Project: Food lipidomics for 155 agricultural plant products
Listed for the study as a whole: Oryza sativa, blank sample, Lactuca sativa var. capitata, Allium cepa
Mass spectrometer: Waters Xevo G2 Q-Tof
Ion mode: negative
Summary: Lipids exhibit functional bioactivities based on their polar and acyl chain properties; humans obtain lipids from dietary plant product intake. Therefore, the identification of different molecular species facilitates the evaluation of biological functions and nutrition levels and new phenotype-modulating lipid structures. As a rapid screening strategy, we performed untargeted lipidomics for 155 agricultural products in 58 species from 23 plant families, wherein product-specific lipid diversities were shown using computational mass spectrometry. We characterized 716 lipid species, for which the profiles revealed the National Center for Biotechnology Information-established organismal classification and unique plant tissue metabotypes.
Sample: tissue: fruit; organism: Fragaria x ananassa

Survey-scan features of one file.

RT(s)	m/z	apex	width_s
510	322.720	3.7e2	2
510	164.894	1.1e2	2
510	107.024	1.0e2	1
511	124.053	1.0e2	2
511	195.813	3.1e2	6
511	221.848	2.5e2	3
511	178.067	8.8e1	2
512	121.047	2.5e2	2
512	669.454	2.1e2	3
512	121.029	1.7e2	3
512	1017.804	3.2e2	2
512	671.464	2.7e2	3
512	137.009	1.7e2	1
512	123.054	2.0e2	3
513	695.472	4.2e2	3
513	191.024	1.9e2	3
513	696.463	1.8e2	2
513	160.841	1.3e2	1
513	121.042	1.3e2	2
514	693.440	2.3e2	3
514	185.912	2.0e2	1
514	187.944	1.6e2	2
514	144.884	4.4e2	1
514	137.012	2.0e2	2
514	257.137	1.1e2	3
514	261.894	2.0e2	3
514	146.878	1.5e2	1
514	322.712	1.6e2	2
514	201.956	1.4e2	3
514	139.010	9.5e1	2
515	106.040	2.0e2	2
515	142.885	3.0e2	4
515	694.452	1.8e2	1
516	128.035	1.5e2	1
516	432.623	1.6e2	1
516	917.735	1.4e2	2
516	671.461	4.1e2	2
516	288.761	1.1e2	2
516	669.447	3.0e2	3
516	189.865	9.2e1	1
517	696.463	2.1e2	2
517	123.055	1.7e2	3
517	130.042	1.2e2	3
517	112.985	1.2e2	4
517	261.894	1.1e2	2
517	671.482	3.6e2	1
517	672.469	2.6e2	2
517	113.003	1.3e2	2
517	144.883	3.5e2	3
518	320.712	2.1e2	1
518	144.880	4.7e2	4
518	180.843	3.5e2	2
518	101.935	1.5e2	2
518	121.038	1.4e2	2
518	115.005	2.5e2	2
518	696.473	1.5e2	2
518	127.047	9.4e1	3
519	164.844	1.0e2	2
519	221.848	2.0e2	2
519	227.934	1.7e2	1
519	125.037	1.1e2	2
520	199.807	2.9e2	3
520	187.937	2.2e2	1
520	101.939	1.6e2	1
520	691.441	1.2e2	2
520	195.810	2.7e2	2
520	142.878	2.1e2	3
520	693.446	2.1e2	4
520	137.007	1.6e2	2
521	671.470	2.4e2	1
521	318.721	1.2e2	2
521	133.039	1.1e2	3
521	144.925	1.8e2	1
521	430.630	1.5e2	2
521	245.947	9.4e1	3
521	102.935	1.2e2	2
521	146.875	1.0e2	1
521	130.041	1.3e2	1
522	669.455	2.2e2	2
522	223.844	9.5e1	2
522	322.720	3.4e2	2
522	139.004	8.9e1	3
522	671.462	3.2e2	3
522	124.052	1.3e2	2
523	242.076	2.3e2	2
523	255.823	1.9e2	2
523	697.485	3.2e2	2
524	162.841	1.7e2	1
524	146.967	3.4e2	2
524	142.882	3.2e2	5
524	669.448	2.5e2	3
524	319.229	1.8e2	1
524	300.209	1.1e2	4
524	115.921	8.5e1	2
525	197.808	4.4e2	4
525	693.456	3.2e2	2
525	144.927	1.4e2	3
525	322.707	1.9e2	2
525	486.277	1.0e2	2
525	485.281	2.5e2	1
